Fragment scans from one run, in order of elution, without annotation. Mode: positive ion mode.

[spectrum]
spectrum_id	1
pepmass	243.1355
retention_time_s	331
Mass	Relative
243.1355	100
85.1000	6
113.0883	4
195.1170	4
209.1590	4
168.1458	3
230.0367	3
123.1148	3
125.0989	3
224.1547	3
227.2019	3
162.1235	3
201.1863	3
99.1158	3
185.1534	3
206.1957	3
217.1458	3
199.1160	3
99.0816	2
114.0860	2
159.1167	2
209.1889	2

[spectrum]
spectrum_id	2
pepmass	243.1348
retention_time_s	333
Mass	Relative
243.1344	100
206.0090	4
137.1325	3
85.0619	3
97.0635	3
109.1010	2
85.1019	2
113.0841	2
179.1819	2
204.1052	2
99.1177	2
85.0885	2
174.0670	2
203.0308	2
208.1852	2

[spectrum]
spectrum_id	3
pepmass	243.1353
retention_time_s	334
Mass	Relative
243.1348	100
217.7733	6
143.1469	3
85.1022	3
109.1023	3
207.1738	3
121.0983	3
81.0692	3
127.1498	3
226.1465	2
225.2125	2

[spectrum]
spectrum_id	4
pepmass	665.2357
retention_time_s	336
Mass	Relative
351.1192	100
337.1055	67
352.1239	12
338.1060	10
351.2524	4
365.1328	4
663.3704	4
663.3287	4
662.4048	3
663.4150	3

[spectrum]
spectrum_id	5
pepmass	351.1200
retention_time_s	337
Mass	Relative
351.1214	100
335.2797	19
195.1223	9
349.2416	3
349.1918	3
336.2839	2
151.0988	2
133.0892	2
89.0602	2
177.1087	2
139.0427	1
81.0695	1
229.2141	1
334.2887	1
331.2289	1
163.0994	1
185.1891	1
208.1348	1
315.1894	1
273.2477	1
332.2763	1
136.0460	1

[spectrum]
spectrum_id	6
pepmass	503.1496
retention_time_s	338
Mass	Relative
503.1494	100
121.0274	52
409.1083	46
501.3350	27
122.0277	11
168.0551	7
261.1441	7
410.1149	6
467.3366	6
484.3542	6
185.1165	5
273.1732	5
277.2139	5
381.1105	5
411.1139	4
177.1207	4
387.9858	4
173.0815	4
233.1778	4
293.2077	4
401.3091	4
247.1603	4

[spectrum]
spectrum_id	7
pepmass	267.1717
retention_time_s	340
Mass	Relative
98.9825	100
155.0464	39
211.1076	18
116.9935	12
137.0036	4
95.0846	4
98.9614	4
141.1219	3
209.1541	3

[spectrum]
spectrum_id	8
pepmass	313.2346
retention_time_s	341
Mass	Relative
313.2347	100
149.0587	53
249.2181	6
105.0324	4
295.2210	4
141.1253	4
279.2287	3
277.2115	3
149.0332	3
168.1384	2
311.2207	2
150.0656	2
151.1106	2
83.0816	2
121.1014	2
95.0842	2
173.1328	2
295.2569	2
127.1098	2

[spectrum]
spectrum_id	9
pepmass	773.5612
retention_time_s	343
Mass	Relative
175.1319	100
117.0901	70
233.1718	66
773.5627	60
349.2600	32
99.0788	20
771.4286	18
770.3932	15
282.2852	14
227.1269	13
407.2997	13
409.2731	13
463.2893	12
291.2185	12
87.0426	12
523.3928	12
176.1344	11
769.4797	11
295.2137	10
473.2301	10
545.3546	10
771.4786	10

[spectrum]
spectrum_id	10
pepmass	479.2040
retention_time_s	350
Mass	Relative
479.2049	100
339.2915	31
242.2864	10
340.2916	7
165.0908	6
476.8480	6
462.3020	5
477.2839	4
477.3204	4
308.3018	4
379.2939	3
463.2989	3
83.0820	3
303.2406	3
133.0920	3
339.2566	3
419.2399	3
159.0831	3
135.1191	3
476.3493	3
139.1452	3
213.0539	3

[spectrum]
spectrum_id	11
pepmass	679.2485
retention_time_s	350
Mass	Relative
337.1054	100
365.1363	70
366.1369	19
338.1085	17
242.2807	7
339.1078	5
335.2216	5
676.3923	4
337.0367	3
333.1979	3
677.4283	3

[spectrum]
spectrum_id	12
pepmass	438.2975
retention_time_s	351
Mass	Relative
438.2991	100
266.2848	34
284.2963	14
267.2873	7
420.2898	6
155.0094	5
142.0266	3
395.2567	3
421.2968	2
364.2639	2
285.3022	2
198.0525	2
149.0569	1
89.0588	1
121.0979	1
436.3958	1
435.2709	1
253.0871	1
396.2581	1
422.2928	1
436.2332	1

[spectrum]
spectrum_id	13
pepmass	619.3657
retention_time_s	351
Mass	Relative
619.3652	100
573.3666	10
515.3209	6
617.3901	6
616.4653	5
616.4166	4
243.2839	4
242.2845	4
305.2039	3
617.3367	3
365.1429	2
516.3214	2
575.3635	2
337.1000	2
366.1392	2
379.1161	2
196.1127	2
241.1019	2
195.1112	2
571.4161	2
131.0755	2
459.2626	2

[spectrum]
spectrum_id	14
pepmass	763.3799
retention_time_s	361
Mass	Relative
421.2324	100
422.2352	20
365.1356	12
321.1428	8
423.2387	4
146.9813	3

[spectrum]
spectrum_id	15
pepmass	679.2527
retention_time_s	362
Mass	Relative
365.1353	100
337.1037	23
366.1388	21
338.1087	6

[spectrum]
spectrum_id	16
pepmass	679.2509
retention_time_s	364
Mass	Relative
365.1362	100
337.1048	31
366.1385	21
338.1100	7
677.4416	4

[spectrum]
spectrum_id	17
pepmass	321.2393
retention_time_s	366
Mass	Relative
321.2407	100
319.2240	13
281.2412	3
245.2240	2
207.1397	2
126.1339	2
263.2388	2
306.2054	2
208.1770	2
310.7641	2
97.0974	2
134.0865	2
138.1328	2
157.1087	2
179.0841	2
136.9875	1
275.1095	1
305.2773	1
188.1456	1
147.0982	1
208.0822	1
303.2558	1

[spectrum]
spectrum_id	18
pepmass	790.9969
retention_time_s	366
Mass	Relative
790.9993	100
89.0581	29
788.5228	28
133.0863	27
789.0281	23
247.2076	15
177.1122	15
87.0425	13
291.2254	12
221.1391	9
782.9968	8
265.1654	8
273.2184	8
144.0770	7
121.0619	6
292.2331	6
165.0894	5
789.4456	5
407.2076	5
166.0928	5
451.2173	5
780.5126	4

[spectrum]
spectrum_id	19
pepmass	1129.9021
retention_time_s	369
Mass	Relative
359.2948	100
753.6022	42
360.2981	26
754.6061	20
341.2831	12
735.5886	10
323.2721	7
755.6133	6
249.1863	5
149.1317	5
163.1479	4
736.5960	4
177.1621	4
195.1348	4
209.1542	3
263.2046	3
361.3053	3
245.2256	3
342.2913	3

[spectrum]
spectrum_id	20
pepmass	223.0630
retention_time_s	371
Mass	Relative
223.0613	100
209.0111	46
207.0318	17
191.0057	15
192.0031	11
210.0121	10
95.0791	6
205.1932	6
169.0355	6
209.0655	5
180.1475	4
163.1419	4
156.0906	4
179.0827	4
153.0046	4
164.9868	3
192.1718	3
166.0846	3
206.9974	3
192.9993	3
180.9573	3
208.0369	3

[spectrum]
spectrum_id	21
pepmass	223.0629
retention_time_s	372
Mass	Relative
223.0605	100
191.0027	50
209.0103	42
95.0821	35
207.0339	20
221.1959	16
183.1135	15
207.1197	14
132.0944	13
189.0675	13
91.0577	10
201.1703	10
149.0204	10
172.0120	10
210.0080	10
133.0131	9
150.9929	9
200.9756	9
150.9351	9
164.9862	9
201.0311	9
205.0882	9

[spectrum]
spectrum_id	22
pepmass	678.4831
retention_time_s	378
Mass	Relative
365.1340	100
337.1059	54
379.1505	53
133.0843	38
319.2270	24
675.4385	22
366.1392	19
380.1503	18
89.0591	17
184.0732	16
247.2051	16
379.2452	14
383.1763	14
661.4385	13
177.1255	12
147.0801	11
149.1302	9
283.2576	8
165.0896	8
383.2415	8
231.1698	8
338.1136	8

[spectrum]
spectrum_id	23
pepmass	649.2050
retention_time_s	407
Mass	Relative
649.2039	100
337.1046	73
149.0581	21
338.1056	15
647.4293	14
365.1343	9
270.3206	5
311.2498	5
646.4089	5
325.2216	3
527.1718	3
150.0621	3
554.2961	3
263.2351	2
148.1028	2
593.4244	2
241.0987	2
131.1371	2
139.0674	2
646.5808	2

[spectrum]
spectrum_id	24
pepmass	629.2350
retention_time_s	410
Mass	Relative
629.2360	100
611.4620	15
337.1045	14
89.0575	12
409.1255	12
133.0832	10
428.3637	10
415.2545	9
338.1079	8
177.1125	8
446.3677	7
612.4797	5
262.1138	5
261.1020	5
311.2498	5
627.4540	5
507.1979	4
312.2557	4
427.3567	4
285.2812	4
103.0376	4
171.0152	4

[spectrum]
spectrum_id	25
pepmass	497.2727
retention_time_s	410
Mass	Relative
497.2728	100
479.3980	45
89.0595	20
283.1756	18
480.3987	18
495.3301	9
441.2038	9
133.0904	7
495.2906	6
343.2598	6
202.0533	6
221.1391	5
243.2108	5
494.3878	5
125.1330	5
175.1143	5
409.3092	5
163.0900	5
323.2927	5
479.7455	5
415.3253	4
117.0933	4

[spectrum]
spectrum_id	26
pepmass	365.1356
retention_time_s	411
Mass	Relative
365.1364	100
251.0463	24
252.0489	7
151.0950	6
347.3167	5
269.0564	4
348.3150	3
251.0037	2
89.0552	2
253.0539	2
233.0322	2
321.2485	2
145.0979	2
157.0972	2
152.0617	2
234.0462	2
147.1257	2
363.2299	2
176.0256	2
107.0704	1
159.1181	1
324.3264	1

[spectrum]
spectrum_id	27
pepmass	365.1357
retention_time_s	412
Mass	Relative
365.1366	100
251.0472	17
347.3141	5
252.0498	4
151.1000	3
363.2495	2
286.2770	1
363.2903	1
153.0689	1
152.0629	1
85.0998	1
142.9294	1
243.1020	1
122.1023	1
89.0583	1
307.1745	1
103.0658	1
301.1335	1
119.0718	1
146.0967	1
159.1188	1
169.0637	1

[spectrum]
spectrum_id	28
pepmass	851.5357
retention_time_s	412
Mass	Relative
851.5337	100
848.6341	20
847.5802	13
805.5300	12
849.6343	9
87.0433	8
848.5498	7
807.9900	7
849.5806	5
806.5166	4
849.4966	3
835.7849	3
89.0574	3
291.2330	3
836.7869	3
831.5529	3
509.3234	3
747.4825	2
847.4976	2
117.0891	2
133.0832	2
807.5322	2

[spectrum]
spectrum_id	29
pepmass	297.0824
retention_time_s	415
Mass	Relative
283.0296	100
266.9991	73
281.0494	72
225.0417	58
268.0005	43
265.0205	41
227.0246	33
223.0283	24
284.0336	23
97.0956	21
226.0433	18
268.9985	18
282.0520	18
295.2402	16
229.0029	16
297.0842	15
248.9879	14
282.9991	13
228.9777	12
279.2270	12
125.1331	10
254.9605	9

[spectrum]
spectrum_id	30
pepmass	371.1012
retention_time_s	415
Mass	Relative
369.2967	100
355.0692	35
285.0106	27
356.0746	12
268.9771	10
371.1017	9
91.0574	7
299.0630	6
283.0302	6
300.0675	4
225.0406	4
267.0124	3
369.1352	3
281.0495	3
357.0582	3
369.2055	3

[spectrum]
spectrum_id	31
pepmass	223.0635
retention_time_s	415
Mass	Relative
223.0620	100
207.0324	49
209.0085	19
210.0088	14
210.9874	10
191.9929	8
162.1239	7
221.0764	6
109.0985	6
143.1049	6
191.1140	6
178.1370	6
169.9500	5
182.9592	5
83.0846	5
133.0139	5
208.0353	5
84.0422	4
188.9805	4
190.9921	4
176.9844	4
197.0107	4

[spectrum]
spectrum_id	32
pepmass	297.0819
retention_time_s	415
Mass	Relative
283.0310	100
281.0547	65
266.9979	35
265.0171	33
227.0230	31
225.0450	30
284.0255	27
282.0541	26
81.0695	23
213.0058	20
277.2183	17
280.2455	17
209.0173	15
252.1356	15
180.1531	14
281.2397	14
295.2293	14
192.0070	13
192.9784	13
268.0011	13
153.0934	13
263.2302	13

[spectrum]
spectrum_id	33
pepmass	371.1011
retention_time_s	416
Mass	Relative
369.2975	100
355.0700	15
285.0073	8
91.0546	4

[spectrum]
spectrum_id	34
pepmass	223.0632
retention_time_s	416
Mass	Relative
223.0650	100
209.0112	54
210.1136	20
189.1367	18
213.1347	18
207.0249	17
146.9843	15
98.9810	14
190.9993	12
107.0717	12
210.0081	12
83.0708	10

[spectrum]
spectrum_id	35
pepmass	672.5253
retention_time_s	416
Mass	Relative
672.5270	100
133.0862	36
89.0579	25
655.4932	21
177.1150	20
355.2839	18
85.0996	10
656.5029	8
221.1394	6
669.4390	6
311.2576	6
365.1333	5
459.2829	5
173.1300	5
113.1302	5
241.2481	5
127.1482	5
656.3998	4
187.0999	4
670.5657	4
451.3245	4
670.4652	4

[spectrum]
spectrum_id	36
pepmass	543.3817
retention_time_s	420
Mass	Relative
540.4462	100
117.0912	74
541.4477	65
89.0576	60
523.4217	58
133.0845	54
175.1322	35
177.1111	24
327.2053	23
541.3716	20
524.4221	17
186.1223	17
525.4174	16
99.0811	16
329.3157	14
291.2151	13
233.1789	13
134.0895	12
197.2242	12
203.1781	12
118.0904	11
195.1076	9

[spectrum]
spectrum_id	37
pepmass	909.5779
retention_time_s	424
Mass	Relative
909.5771	100
905.6268	12
87.0428	10
863.5774	6
906.6156	5
864.5672	3
907.6418	2
906.5585	2
491.3474	2
865.5656	1
907.5802	1
191.1497	1
401.2710	1
222.1515	1
907.5057	1
211.0974	1
183.0975	1
421.3071	1
212.0962	1
442.1902	1
461.3448	1
818.5652	1

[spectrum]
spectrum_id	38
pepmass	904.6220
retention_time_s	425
Mass	Relative
904.6151	100
87.0425	94
491.3354	25
863.5714	23
901.5585	18
203.1272	13
145.0830	11
245.1327	9
226.1187	9
492.3437	8
806.5325	7
614.9359	7
217.1196	7
655.5659	7
864.5663	7
645.4760	6
590.3619	6
900.7158	6
901.1681	6
352.2568	6
449.3079	6
442.3410	6

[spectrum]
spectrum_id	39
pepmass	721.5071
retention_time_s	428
Mass	Relative
721.5082	100
719.4400	5
718.5588	3
717.5527	2
337.1021	2
718.4752	2
145.0938	1
338.1172	1
354.2380	1
366.1434	1
177.1111	1
284.3323	1
299.1698	1
133.0821	1
195.1050	1
198.2269	1
531.3307	1
309.2368	1
121.1007	1
174.9837	1
367.2461	1
466.3439	1

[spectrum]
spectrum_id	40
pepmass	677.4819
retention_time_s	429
Mass	Relative
677.4808	100
365.1321	15
337.1087	7
366.1382	5
674.5181	3
338.0995	2
675.4272	2
151.1094	1
365.0859	1
133.0851	1
674.3952	1
659.4735	1
337.0604	1
675.5165	1
361.2075	1
378.2318	1
191.1471	1
249.1352	1
393.1486	1
173.1122	1
197.1428	1
658.4664	1

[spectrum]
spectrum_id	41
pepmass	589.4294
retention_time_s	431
Mass	Relative
589.4278	100
411.3632	15
412.3643	5
586.4781	2
571.4189	1
117.0890	1
572.4311	1
89.0593	1
587.3932	1
587.4749	1
587.2735	1
429.3762	1
568.4688	1
175.1371	1
569.4498	1
165.0911	1
253.1921	1
570.2504	1
277.2271	1
573.4562	1
413.3638	1
393.3495	1

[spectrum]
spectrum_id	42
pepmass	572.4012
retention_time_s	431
Mass	Relative
117.0893	100
186.1222	45
175.1310	35
233.1741	26
81.0296	22
244.1654	13
157.1019	12
569.3821	10
215.1483	10
569.4731	10
570.4011	9
570.4688	9
337.0987	9
505.3364	8
209.1142	8
311.2966	8
216.1452	7
207.1009	7
99.0793	7
101.0941	6
133.0845	6
313.2080	6

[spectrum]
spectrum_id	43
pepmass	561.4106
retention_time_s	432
Mass	Relative
117.0899	100
559.3710	73
175.1318	51
233.1750	25
146.1111	19
99.0790	10
204.1526	10
118.0944	9
291.2190	7
101.0949	6
176.1363	6
292.2174	5
349.2534	5
115.0734	5
425.3101	5
558.3441	4
108.0853	4
103.0374	4
558.4565	4
172.1306	4
166.1272	3
305.2459	3

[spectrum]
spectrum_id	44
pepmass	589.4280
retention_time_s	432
Mass	Relative
589.4291	100
411.3603	14
587.3930	3
393.3532	3
571.4153	2
587.3527	2
586.4180	2
111.1134	2
317.1698	1
412.3616	1
133.0984	1
572.4308	1
277.2193	1
163.1149	1
570.4546	1
574.4336	1
575.5245	1
587.2389	1
575.5517	1
366.2532	1
429.3792	1
464.2069	1

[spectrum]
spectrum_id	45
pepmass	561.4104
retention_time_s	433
Mass	Relative
559.3785	100
117.0894	63
175.1319	49
233.1747	30
108.0852	16
146.1108	15
204.1485	11
291.2197	9
99.0778	8
137.1077	8
115.0722	7
87.0397	7
101.0962	6
157.1228	6
263.2320	6
195.1500	6
558.4194	5
165.1263	5
166.1313	5
135.0993	5
159.1398	5
541.3775	4

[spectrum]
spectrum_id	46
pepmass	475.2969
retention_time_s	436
Mass	Relative
363.1721	100
419.2338	78
251.0463	72
307.1086	67
475.2989	57
364.1750	18
420.2343	15
472.3336	14
252.0446	11
308.1154	8
175.0140	7
365.1758	6
473.3381	6
454.3438	5
357.2830	4
443.3483	4
87.0421	3
473.2771	3

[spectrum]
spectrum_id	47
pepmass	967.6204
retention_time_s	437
Mass	Relative
967.6207	100
963.6659	14
87.0428	13
921.6015	9
922.6091	7
964.6623	6
203.1234	5
965.6572	3
497.2738	3
965.5956	2
493.3426	2
965.5395	2
863.5579	2
88.0491	2
117.0556	2
457.2925	2
949.6104	2
589.4025	2
138.9639	2
463.3113	2
495.3440	2
964.5541	2

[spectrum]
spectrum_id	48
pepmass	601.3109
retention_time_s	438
Mass	Relative
601.3130	100
315.0955	22
545.2477	8
527.2395	7
179.0673	7
499.2424	7
259.0324	7
471.1736	5
316.1014	3
501.2588	3
546.2524	2
599.4457	2
500.2474	2
528.2380	2
599.4180	2
489.1857	2
159.0166	1
415.1131	1
472.1741	1
213.0249	1
443.1723	1
598.4534	1

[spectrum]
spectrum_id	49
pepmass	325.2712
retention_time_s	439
Mass	Relative
325.2709	100
311.1889	4
95.0834	4
289.2868	3
226.2539	2
98.0914	2
143.0475	2
167.1366	2
259.1708	2
281.1889	2
117.0746	2
217.1857	2
98.9819	2
186.2186	2
308.2895	2
173.8835	2
221.1334	2
137.0898	2
179.1116	2
320.1107	2
97.1024	2
137.1291	2

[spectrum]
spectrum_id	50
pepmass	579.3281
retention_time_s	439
Mass	Relative
262.9948	100
579.3299	63
235.0000	58
180.9885	53
449.1928	48
505.2577	40
216.9891	27
244.9837	25
523.2673	21
319.0555	16
152.9929	15
237.0517	14
263.9988	12
207.0053	11
162.9772	10
375.1171	10
506.2587	10
293.1149	10
188.9944	9
393.1305	9
450.1956	9
349.1765	8

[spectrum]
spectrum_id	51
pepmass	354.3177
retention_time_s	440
Mass	Relative
331.3018	100
354.3194	91
332.3059	46
313.2923	38
117.0721	29
113.0763	21
314.2889	19
131.0885	14
147.0825	13
95.0127	13
349.3046	10
77.0040	9
89.0419	8
99.0603	7
85.0453	6
79.0194	6
331.2536	6
83.0797	5
101.0397	5
93.0355	5
125.1313	5
107.0837	5

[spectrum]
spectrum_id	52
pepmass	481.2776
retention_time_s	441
Mass	Relative
481.2777	100
479.3370	8
479.3086	7
87.0427	6
443.3539	6
121.1019	5
297.0798	4
133.1037	4
207.0922	4
479.5326	4
462.3766	4
225.0545	4
95.0806	3
149.0923	3
93.0696	3
175.0992	3
166.0912	3
369.2504	3
257.1853	3
425.1967	3
445.3369	3
461.3659	3

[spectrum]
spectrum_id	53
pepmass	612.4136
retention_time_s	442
Mass	Relative
612.4141	100
117.0892	9
610.4387	9
609.9434	7
610.3784	7
186.1225	6
215.1414	5
244.1651	5
273.1881	5
81.0261	5
609.4216	4
175.1339	4
118.0948	4
233.1786	3
133.0843	3
279.2281	3
180.9845	3
101.0710	3
411.3567	3
263.1964	3
576.4425	3
601.9200	2

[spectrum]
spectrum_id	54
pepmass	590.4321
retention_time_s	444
Mass	Relative
117.0901	100
175.1325	82
233.1743	43
533.2572	17
204.1523	16
146.1111	13
291.2170	12
461.2298	10
447.2156	9
176.1376	9
460.2253	8
445.2047	7
99.0786	7
118.0922	7
159.1362	6
262.1931	6
166.1244	6
115.0705	6
588.3831	6
101.0963	6
534.2548	6
505.2223	5

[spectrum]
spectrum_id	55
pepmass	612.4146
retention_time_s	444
Mass	Relative
612.4149	100
117.0887	11
186.1227	8
610.4317	8
609.9361	6
215.1391	5
233.1734	5
175.1327	4
81.0292	4
609.4738	3
601.9359	3
601.4115	3
244.1615	2
101.0934	2
317.1714	2
412.3596	2
99.0793	2
273.1901	2
302.2096	2
448.2962	2
163.0773	1
331.2226	1

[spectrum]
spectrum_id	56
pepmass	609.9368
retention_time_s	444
Mass	Relative
117.0895	100
175.1325	46
609.9373	45
186.1223	41
601.9252	30
601.4247	30
215.1371	20
81.0307	18
244.1649	15
598.9559	15
234.1825	14
607.4623	14
273.1838	13
157.1025	13
411.3689	12
302.7177	11
176.1313	11
607.3924	11
331.7280	10
505.3388	9
607.9581	9
395.2866	8

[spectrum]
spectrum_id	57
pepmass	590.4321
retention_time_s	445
Mass	Relative
117.0899	100
175.1320	67
233.1744	30
146.1118	15
291.2144	14
204.1539	10
115.0748	10
262.1959	8
137.1076	7
99.0786	7
533.2563	7
176.1359	6
108.0845	6
349.2547	6
447.2188	5
587.4085	5
118.0902	5
175.0939	5
460.2197	5
505.2175	4
157.1220	4
534.2606	4

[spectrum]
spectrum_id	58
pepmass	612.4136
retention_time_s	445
Mass	Relative
612.4141	100
117.0888	12
175.1337	5
610.4446	5
186.1246	4
609.9397	4
244.1633	3
273.1891	3
601.9283	3
215.1422	3
609.4114	2
81.0285	2
118.0933	2
233.1696	2
317.1772	2
101.0658	2
371.2416	2
167.1057	2
430.3792	2
609.3815	2
302.2041	1
539.2499	1

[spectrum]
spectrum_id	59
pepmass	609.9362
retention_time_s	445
Mass	Relative
117.0902	100
175.1311	82
186.1223	63
215.1414	60
609.9271	55
233.1747	48
244.1683	39
273.1850	33
81.0288	31
607.3906	26
99.0794	25
601.4296	24
608.4028	22
118.0955	22
602.4280	19
115.0735	18
313.1900	17
302.2071	17
331.1703	16
347.2078	15
595.3258	15
270.7161	15

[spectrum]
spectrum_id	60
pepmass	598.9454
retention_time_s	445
Mass	Relative
117.0893	100
175.1314	43
186.1234	30
233.1724	29
215.1460	19
81.0292	14
291.2179	13
118.0922	9
157.0989	9
99.0788	9
115.0739	7
244.1670	7
596.2917	6
176.1365	6
349.2572	6
273.1968	6
234.1770	5
499.2341	5
316.0953	5
505.3383	5
597.4402	5
596.3905	5

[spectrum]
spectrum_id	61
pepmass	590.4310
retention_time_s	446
Mass	Relative
117.0896	100
175.1322	80
233.1746	52
204.1526	21
146.1139	13
99.0793	12
115.0746	11
291.2181	10
533.2485	9
349.2610	8
108.0850	7
166.1295	6
447.2134	6
176.1373	5
234.1754	5
292.2114	5
180.9921	4
460.2263	4
175.0900	4
137.1007	4
534.2550	4
87.0408	3

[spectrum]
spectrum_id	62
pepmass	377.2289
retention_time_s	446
Mass	Relative
156.1381	100
100.0749	14
182.0948	11
156.1096	10
157.1419	7
151.0983	6
147.1171	6
137.1341	6
375.2922	6
207.1135	5
165.1295	5
195.1289	5
205.1552	5
375.2641	4
355.2293	4
165.0878	4
85.1002	4
177.1102	4
135.1190	4
259.1539	4
111.0773	3
357.2055	3

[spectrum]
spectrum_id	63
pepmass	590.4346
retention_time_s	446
Mass	Relative
117.0901	100
175.1322	80
233.1748	40
146.1104	21
108.0846	16
137.1055	15
587.4084	14
204.1542	12
291.2197	11
176.1376	8
588.4473	8
367.2736	8
590.4423	7
99.0800	7
101.0941	7
118.0898	6
425.3145	6
465.3412	6
349.2551	6
573.4381	6
175.1006	6
100.0837	4

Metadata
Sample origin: Homo sapiens
Mass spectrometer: maXis
This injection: material: feces
Data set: Danone fermentation study
